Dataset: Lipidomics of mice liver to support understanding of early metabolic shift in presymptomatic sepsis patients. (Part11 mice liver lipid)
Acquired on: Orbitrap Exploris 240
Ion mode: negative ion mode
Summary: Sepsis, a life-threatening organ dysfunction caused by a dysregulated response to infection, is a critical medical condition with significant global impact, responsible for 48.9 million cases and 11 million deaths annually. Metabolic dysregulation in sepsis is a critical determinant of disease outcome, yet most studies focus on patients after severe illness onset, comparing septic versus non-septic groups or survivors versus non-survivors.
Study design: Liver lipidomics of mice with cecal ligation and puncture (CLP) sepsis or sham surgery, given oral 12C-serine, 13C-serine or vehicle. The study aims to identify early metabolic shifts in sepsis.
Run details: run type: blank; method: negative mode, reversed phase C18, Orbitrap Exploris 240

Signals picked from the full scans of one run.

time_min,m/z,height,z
0.12,582.803,3.1e4,-
0.13,780.701,2.7e4,-
0.13,228.846,2.5e4,-
0.14,435.875,3.5e4,-
0.17,348.928,2.5e4,-
0.18,790.783,3.2e4,-
0.18,503.066,2.6e4,-
0.18,892.733,2.5e4,-
0.19,452.804,2.5e4,-
0.20,492.109,2.7e4,-
0.20,680.751,2.5e4,-
0.22,582.803,3.1e4,-
0.22,852.752,2.9e4,-
0.25,460.104,2.9e4,-
0.25,910.718,2.8e4,-
0.26,566.775,3.3e4,-
0.28,239.949,3.4e4,-
0.28,300.013,2.6e4,-
0.28,764.720,2.5e4,-
0.29,633.821,3.3e4,-
0.32,507.122,2.5e4,-
0.32,582.759,2.4e4,-
0.33,210.956,2.5e4,-
0.36,225.897,3.6e4,-
0.36,898.749,3.3e4,-
0.36,848.688,2.9e4,-
0.36,780.697,2.6e4,-
0.36,696.733,2.4e4,-
0.36,720.789,2.4e4,-
0.37,660.763,3.8e4,-
0.37,426.840,2.8e4,-
0.37,238.944,2.7e4,-
0.38,780.757,2.9e4,-
0.38,988.665,2.9e4,-
0.38,348.984,2.7e4,-
0.38,698.789,2.6e4,-
0.38,500.844,2.5e4,-
0.39,571.852,3.0e4,-
0.39,231.917,2.9e4,-
0.39,962.662,2.8e4,-
0.39,624.790,2.6e4,-
0.40,752.749,2.6e4,-
0.41,729.178,2.6e4,-
0.45,722.732,2.8e4,-
0.45,220.986,2.7e4,-
0.45,463.853,2.7e4,-
0.45,347.020,2.6e4,-
0.45,464.855,2.5e4,-
0.46,495.244,2.5e4,-
0.47,212.786,3.3e4,-
0.48,820.737,3.6e4,-
0.48,578.790,3.0e4,-
0.48,210.943,2.6e4,-
0.48,219.892,2.5e4,-
0.49,656.808,2.7e4,-
0.50,966.672,2.6e4,-
0.53,265.850,3.9e4,-
0.53,504.135,3.3e4,-
0.53,333.895,3.2e4,-
0.54,252.927,5.2e4,-
0.54,208.936,4.3e4,-
0.54,338.893,3.1e4,-
0.55,327.921,4.3e4,-
0.56,395.908,5.1e4,-
0.56,605.844,4.9e4,-
0.56,370.886,4.8e4,-
0.56,302.899,2.6e4,-
0.57,854.768,5.3e4,-
0.57,430.928,5.0e4,-
0.57,560.886,4.7e4,-
0.57,265.950,4.7e4,-
0.57,530.867,4.4e4,-
0.57,662.833,4.3e4,-
0.57,240.928,4.3e4,-
0.57,404.882,4.2e4,-
0.57,910.781,4.1e4,-
0.57,904.766,4.1e4,-
0.57,599.871,4.0e4,-
0.57,764.849,3.5e4,-
0.57,506.862,3.4e4,-
0.57,574.846,3.3e4,-
0.57,401.882,3.3e4,-
0.57,406.881,3.2e4,-
0.57,393.894,3.1e4,-
0.57,469.869,2.9e4,-
0.58,842.798,4.8e4,-
0.58,796.799,4.6e4,-
0.58,390.891,4.6e4,-
0.58,916.737,4.5e4,-
0.58,328.903,4.0e4,-
0.58,786.779,4.0e4,-
0.58,531.884,3.9e4,-
0.58,772.795,3.8e4,-
0.58,984.727,3.6e4,-
0.58,462.879,3.6e4,-
0.58,922.756,3.5e4,-
0.58,978.771,3.2e4,-
0.58,334.897,3.0e4,-
0.58,832.770,2.7e4,-
0.58,394.853,2.7e4,-
0.58,243.947,2.6e4,-
0.59,718.792,4.5e4,-
0.59,858.769,2.5e4,-
0.61,650.808,5.2e4,-
0.61,220.986,4.6e4,-
0.61,836.779,4.1e4,-
0.61,225.008,3.6e4,-
0.61,848.752,3.5e4,-
0.62,790.783,3.1e4,-
0.62,780.763,3.1e4,-
0.62,526.849,2.9e4,-
0.62,764.783,2.7e4,-
0.62,568.832,2.5e4,-
0.63,910.726,3.7e4,-
0.63,447.134,3.2e4,-
0.63,504.804,2.8e4,-
0.63,216.846,2.6e4,-
0.64,514.833,4.7e4,-
0.64,201.113,2.7e4,-
0.64,690.844,2.7e4,-
0.64,432.857,2.6e4,-
0.66,299.026,2.9e4,-
0.66,842.734,2.9e4,-
0.66,433.006,2.8e4,-
0.67,373.905,2.7e4,-
0.68,557.817,2.6e4,-
0.69,229.144,4.6e4,-
0.69,504.864,2.8e4,-
0.70,461.019,4.0e4,-
0.70,253.960,3.8e4,-
0.71,211.949,5.3e4,-
0.71,768.728,2.5e4,-
0.73,684.826,3.9e4,-
0.73,544.840,2.5e4,-
0.74,324.757,3.7e4,-
0.74,371.041,2.8e4,-
0.75,784.765,3.9e4,-
0.75,461.116,3.4e4,-
0.75,904.707,2.8e4,-
0.76,255.770,4.8e4,-
0.76,451.862,3.2e4,-
0.77,201.848,3.0e4,-
0.78,418.041,5.3e4,-
0.78,236.759,4.4e4,-
0.78,334.915,3.0e4,-
0.78,225.798,2.9e4,-
0.79,257.176,4.3e4,-
0.79,323.884,3.4e4,-
0.79,519.850,2.6e4,-
0.80,371.066,4.4e4,-
0.81,477.965,2.6e4,-
0.83,660.763,2.6e4,-
0.84,461.001,4.9e4,-
0.84,463.853,2.5e4,-
0.85,309.174,4.4e4,-
0.86,562.816,4.1e4,-
0.86,419.896,3.1e4,-
0.87,222.899,2.7e4,-
0.88,320.849,3.9e4,-
0.88,898.748,3.1e4,-
0.88,313.856,2.7e4,-
0.88,311.875,2.5e4,-
0.89,330.878,4.0e4,-
0.90,622.791,3.9e4,-
0.90,578.792,2.8e4,-
0.91,696.731,2.6e4,-
0.92,314.853,2.7e4,-
0.92,848.742,2.5e4,-
0.94,580.804,2.6e4,-
0.94,764.777,2.5e4,-
0.95,216.781,4.2e4,-
0.95,522.847,4.1e4,-
0.95,592.777,2.8e4,-
0.96,587.836,2.6e4,-
0.97,690.777,3.9e4,-
0.97,266.952,3.5e4,-
0.98,716.778,4.9e4,-
0.99,452.844,5.3e4,1
1.00,214.783,5.1e4,-
1.00,265.850,4.1e4,-
1.00,361.889,3.5e4,-
1.00,904.704,2.6e4,-
1.02,212.946,4.8e4,-
1.04,762.774,4.5e4,-
1.04,768.728,3.2e4,-
1.06,532.019,4.7e4,-
1.06,272.959,3.5e4,-
1.06,238.944,3.1e4,-
1.06,392.888,3.1e4,-
1.06,790.720,2.9e4,-
1.06,458.839,2.6e4,-
1.06,348.928,2.5e4,-
1.07,489.014,4.7e4,-
1.07,258.959,3.1e4,-
1.07,342.887,3.0e4,-
1.07,347.020,2.5e4,-
1.08,774.746,4.3e4,-
1.08,694.788,3.0e4,-
1.08,210.884,2.8e4,-
1.09,203.978,4.7e4,-
